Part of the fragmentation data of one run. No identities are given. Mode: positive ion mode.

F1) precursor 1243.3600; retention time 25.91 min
strong (>30%): 1184.0857 1185.7512 1207.0493 1211.9258 1225.1289 1226.1875
medium (5-30%): 342.1688 367.1321 617.7673 662.7426 683.5948 718.8586 773.6791 776.3271 795.5130 798.8798 836.7398 838.0320 840.5552 895.9251 911.6147 967.7809 972.8307 1009.2131 1011.1287 1060.4596 1070.8052 1100.3575 1111.9637 1125.9700 1138.4044 1155.2548 1198.9487 1202.3250 1208.1326 1208.7905

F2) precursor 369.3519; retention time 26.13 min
strong (>30%): 369.3551
medium (5-30%): 135.1058 147.1289 149.1332 161.1300 163.1723 175.1466 189.1564 203.1637 205.1971 215.1618 217.1836 219.2071 229.2014 233.2426 243.2017 245.2338 247.3000 257.2213 259.2448 273.3131 287.2952 313.2822 327.1788 351.2188
weak (<5%): 109.0892 123.0973 165.1792 179.1599 193.2072 201.2500 231.2542 281.0987 285.2469 299.3196 309.1449

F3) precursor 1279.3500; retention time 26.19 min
strong (>30%): 341.0863 355.0813 356.1074 357.0794 429.1263 430.1738 431.1417 503.1639 504.1753 505.1654 1262.4644
medium (5-30%): 267.1011 281.0429 282.0069 283.0727 299.1167 325.0989 327.1441 342.0512 343.0468 358.1351 359.0494 371.3185 415.1068 416.1311 417.0839 432.1691 506.0825 577.1866 579.3569 1245.8151 1261.1252 1261.8260
weak (<5%): 295.2353 326.0830 1022.7197

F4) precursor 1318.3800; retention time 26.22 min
strong (>30%): 1300.3918 1301.2740
medium (5-30%): 597.4540 634.0358 654.8430 665.6971 730.6384 810.7430 873.9092 877.8137 902.9792 930.9066 944.8750 956.2080 1003.1370 1005.1421 1007.9581 1008.6273 1025.1489 1140.0491 1156.2207 1187.9384 1205.1844 1230.2106 1246.4861 1255.1040 1257.1376 1258.2885 1259.6741 1266.9889 1268.1370 1272.2377 1286.2859 1290.7190 1297.0590 1302.5632

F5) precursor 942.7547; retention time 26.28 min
strong (>30%): 597.4902 621.5009 623.4880 925.7740 942.7642
medium (5-30%): 311.2466 337.2810 339.2444 595.4633 625.5320 645.5216 647.5044 907.7778 925.1028
weak (<5%): 267.1903 269.1804 285.1895 287.1917 317.1799 335.2506 599.5490 619.5253 643.4798 649.5306 671.5080 882.8442

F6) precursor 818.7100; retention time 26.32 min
strong (>30%): 801.8380
medium (5-30%): 518.5339 519.5505 520.5369 521.5394 522.5455 523.5243 545.5150 546.5427 547.5496 573.5593 574.5622 575.5493 600.6115 601.5941 603.6165 783.7512 801.0180
weak (<5%): 544.5150 548.5224 549.5541 572.5949 599.5603 602.5817

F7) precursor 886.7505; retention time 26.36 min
strong (>30%): 575.5600 869.7278
medium (5-30%): 613.5101 851.8156
weak (<5%): 277.2119 573.5822 601.5532 603.5919 868.1057

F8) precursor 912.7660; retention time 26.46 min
strong (>30%): 601.5750 895.7499
medium (5-30%): 603.5724 613.5115 877.8643
weak (<5%): 599.5684 615.6084 893.9150

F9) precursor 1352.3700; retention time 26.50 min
strong (>30%): 341.1044 355.0686 356.1746 429.0859 430.1883 431.1567 503.1205
medium (5-30%): 281.0813 282.0882 283.0499 325.0395 327.0193 342.0262 343.0562 357.1277 359.1730 415.2112 504.2057 505.2285 577.1913 1319.3523 1333.9971 1335.1790
weak (<5%): 326.0917 345.1093 360.3345 369.1494 370.2191 417.0400 578.2556 579.1324 653.3901 1026.2943 1111.6661 1113.3274 1352.3896

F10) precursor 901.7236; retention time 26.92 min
strong (>30%): 901.7190
medium (5-30%): 621.5357
weak (<5%): 599.5745 619.5932 622.4795 623.5323 644.5198 883.8223 884.8521

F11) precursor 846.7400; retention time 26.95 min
strong (>30%): 829.7753
medium (5-30%): 547.5634 548.5692 549.5635 550.5812 551.5524 572.5504 573.5588 574.5746 575.5764 577.6494 600.5876 601.5973 811.7623
weak (<5%): 261.2194 546.5370 571.5157 576.5791 602.6578 603.6644

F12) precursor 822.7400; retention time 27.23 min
strong (>30%): 521.4543 522.5023 523.4757 548.5258 549.4896 550.5068 551.4944 576.5339 577.5294 805.7670
medium (5-30%): 524.4697 525.5096 547.5242 575.5118 578.5307 579.5399 604.5703 605.5862 805.0280
weak (<5%): 603.5361 787.8074

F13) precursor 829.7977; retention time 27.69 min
strong (>30%): 523.5613 570.6498
medium (5-30%): 570.0315 812.8483

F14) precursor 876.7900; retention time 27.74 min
strong (>30%): 575.6454 576.6401 577.5806 578.5651 579.5601 602.6024 603.5876 604.6273 605.6207 859.8775
medium (5-30%): 601.6110 841.8629 858.9309
weak (<5%): 840.9120

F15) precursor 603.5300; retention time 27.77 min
strong (>30%): 265.2834 319.3334 320.3220 321.3328 339.3102
medium (5-30%): 135.1465 149.1544 163.1617 245.2409 246.2807 247.3029 263.2766 264.2469 266.2609 322.3632 337.4169 338.3260 340.3399 510.6059 528.5575 529.5449 546.5468 547.5938 584.5746
weak (<5%): 151.1955 511.5220

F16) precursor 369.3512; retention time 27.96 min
strong (>30%): 243.2094 369.3492
medium (5-30%): 109.1053 135.1051 147.1062 149.0920 161.1474 163.2020 175.1221 179.1659 189.1706 203.1802 205.1600 215.2520 217.1826 219.2128 229.1669 233.2206 245.1882 247.2182 257.2635 259.2475 273.2419 285.2580 287.2532 313.2761
weak (<5%): 95.1169 121.0912 123.0925 165.0972 177.2237 193.1798 201.1454 261.2597 271.2784 299.2351

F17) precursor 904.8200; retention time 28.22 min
strong (>30%): 603.6900 604.6459 605.6166 887.9343
weak (<5%): 630.7930 631.6584 886.9216

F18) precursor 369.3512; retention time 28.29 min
strong (>30%): 135.0967 147.1013 149.1264 161.1241 175.1807 189.1655 203.1673 215.1799 219.1809 229.1814 233.2039 243.2028 257.2332 259.2242 273.2887 287.2427
medium (5-30%): 95.0695 109.0892 121.1472 123.1627 133.1289 165.1888 177.2061 179.1749 187.1759 191.2329 193.1649 201.1373 205.2287 217.2583 245.2503 247.2539 271.1698 285.2586 299.2880 313.3175

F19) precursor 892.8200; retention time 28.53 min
strong (>30%): 591.6674 592.6408 593.6077 604.6349 605.5926 875.9073
medium (5-30%): 577.5507 578.6265 579.5927 590.6344 603.6194 606.5930 607.6094 618.6287 619.6214 874.9183
weak (<5%): 589.5923 594.6659 595.6996 617.6458

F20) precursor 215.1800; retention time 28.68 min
strong (>30%): 105.1124 119.0412 121.1493 133.0768 145.0852 159.1119 173.1385 187.1348
medium (5-30%): 81.1072 107.1409 131.1440 147.0609
weak (<5%): 83.0987 93.1172 161.1125 168.9849 197.0858

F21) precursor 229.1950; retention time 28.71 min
strong (>30%): 121.1549 133.0588 135.1248 147.1188 159.1654 173.1207 187.1281 201.1970
medium (5-30%): 81.1018 93.1041 95.1170 131.1384 161.1996
weak (<5%): 113.1364 169.0027 188.0075

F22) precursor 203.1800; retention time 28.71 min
strong (>30%): 107.0611 121.0494 133.1366 147.1284 161.1197 175.1752
medium (5-30%): 81.0752 93.0746 119.1101 135.0979
weak (<5%): 143.0493 185.1746

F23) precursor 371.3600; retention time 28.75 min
strong (>30%): 135.0869 136.0871 148.1527 149.1359 150.1265 162.1437 163.1337 176.1433 190.2070 204.1819 205.1837 216.1924 230.2154 234.2500 235.2443 243.2253 244.2209 245.2073 258.2297 260.2858 261.2801 274.2332 275.2720 288.2784 289.3187
medium (5-30%): 147.1070 161.1664 175.1601 177.1626 203.1843 206.1938 219.2322 221.2510 231.2288 247.2453 287.2606

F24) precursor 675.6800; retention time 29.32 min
strong (>30%): 305.2164 306.2330 307.2210
medium (5-30%): 369.4032
weak (<5%): 370.3117 371.3584 617.4792 657.4914 658.5685

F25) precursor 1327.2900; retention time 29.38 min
strong (>30%): 675.9001 879.6492 1109.2714 1207.4567 1267.3151 1268.0573
medium (5-30%): 674.8377 677.0343 947.0682 1109.8770 1240.9656 1271.7987 1309.1683 1310.2542

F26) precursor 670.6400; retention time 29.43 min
strong (>30%): 303.3315 369.3507 370.3228 371.4187 635.2382 652.6444 653.5725
medium (5-30%): 251.2279 311.3616 313.3839 367.2293 383.4649 397.2305 415.4660 461.5153 463.6665 481.5216 483.4162 499.4655 523.5297 532.6042 533.4429 540.4536 547.7107 565.6141 566.3422 569.5228 582.3948 583.3463 594.3273 596.5087 610.3656 611.4852 612.6246 625.5291 661.5516

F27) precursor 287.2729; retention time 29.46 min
strong (>30%): 135.1384 147.1338 175.1662 189.1935 191.2081 203.2262 217.2345 231.1836
medium (5-30%): 81.0841 107.1145 109.1285 123.1053 133.1602 149.1548 163.1557 165.1677 177.2006 245.2808 259.1569
weak (<5%): 93.1272 105.0712 176.1815 193.2005 269.2689

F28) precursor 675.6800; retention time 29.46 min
strong (>30%): 305.2527 306.2094 307.2069
weak (<5%): 369.3745 370.4046 371.3677 657.5139

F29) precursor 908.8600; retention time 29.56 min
strong (>30%): 606.6904 607.6551 608.6544 609.6375
medium (5-30%): 578.6246 579.6720 605.6933 634.6695 635.6821 891.9603
weak (<5%): 577.6281 580.5908 581.6250 633.7381 890.9674

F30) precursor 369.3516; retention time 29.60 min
strong (>30%): 135.0769 147.1047 149.0970 161.1101 175.1622 189.1765 203.1718 215.1537 219.2209 229.1856 233.2298 243.2068 257.2493 259.2299 273.2909 287.2032
medium (5-30%): 95.0769 107.1191 109.1155 121.1447 123.0890 137.1472 163.1645 177.2185 191.2411 193.2132 201.1581 205.2085 217.2116 247.2856 261.2923 271.2481 285.2090 299.2724 313.3096 351.3538

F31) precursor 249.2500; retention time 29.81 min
strong (>30%): 118.1009 132.1096
medium (5-30%): 231.0998

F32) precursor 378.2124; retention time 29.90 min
strong (>30%): 97.0647 99.0441 101.0597 123.0803 187.9150 199.1338 205.0718 218.1052 317.1544 317.7590 318.2113 325.1636 335.8354 360.1737 360.2215

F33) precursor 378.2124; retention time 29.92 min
strong (>30%): 318.1467 360.2090 361.2042
medium (5-30%): 85.0756 97.1349 99.0902 111.1416 113.0425 123.1324 133.0589 141.1212 142.0408 157.1573 189.1595 195.1843 196.1719 222.1660 248.1251 290.1789 292.8310 295.2551 301.0229 315.3895 316.2094 319.1061 320.1603 321.1592 332.0674 333.2791 334.1737 336.2386 337.1858 343.2007 350.2030 359.2881 369.3694

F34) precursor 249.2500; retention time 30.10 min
strong (>30%): 118.1423 132.1138
medium (5-30%): 231.1583

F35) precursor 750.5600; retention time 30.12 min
strong (>30%): 91.0159 95.0862 102.1278 153.9174 210.7747 210.9000 275.1975 283.2648 427.8542 464.5648 626.5871 632.8082 712.4208 732.7675

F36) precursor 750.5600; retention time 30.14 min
strong (>30%): 689.6548 690.5141 692.3943 732.0513 732.6880 733.6064
medium (5-30%): 283.1304 413.3797 451.3154 503.2285 507.6027 518.2048 522.3639 535.3656 562.5392 576.3944 604.5582 619.3333 620.4359 626.6915 650.5393 662.3398 663.4868 664.7381 665.3470 666.0021 669.3505 676.3038 678.6515 687.3926 693.2957 704.4915 706.1125 707.4780 714.4638 715.4846

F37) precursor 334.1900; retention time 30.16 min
strong (>30%): 215.1140 274.0680 316.2697 317.2087
medium (5-30%): 97.1282 99.0561 101.1372 105.1130 109.0988 113.1023 115.1154 131.1450 141.1213 149.1389 151.0569 165.1917 167.2069 169.1652 171.1062 199.2440 204.2263 205.2125 221.0910 238.1559 257.3159 260.2276 261.0687 262.1523 271.0607 275.0061 276.1209 288.2759 289.8881 292.3552 299.1468 320.3281

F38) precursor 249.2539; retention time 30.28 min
strong (>30%): 118.1053 132.1268
medium (5-30%): 231.1389
weak (<5%): 221.1069

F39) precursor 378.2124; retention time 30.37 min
strong (>30%): 318.2398 319.3037 360.2662 361.3058
medium (5-30%): 97.0977 99.1257 115.0329 123.0730 141.1595 142.1035 155.0569 157.1474 193.1368 195.2455 196.2121 222.1734 247.2312 248.2122 259.2699 293.1785 302.0083 304.1384 315.1649 316.2875 317.2260 320.2845 332.2657 334.3011 336.2252 343.2981 369.3216
weak (<5%): 137.0927 164.2017 199.1837 234.1630 335.1626

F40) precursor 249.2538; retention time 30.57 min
strong (>30%): 118.1230 132.1310
medium (5-30%): 231.1606
weak (<5%): 203.1911

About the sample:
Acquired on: LTQ Velos ETD
Run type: pooled QC
Method: LC-MS/MS lipidomics positive mode
Data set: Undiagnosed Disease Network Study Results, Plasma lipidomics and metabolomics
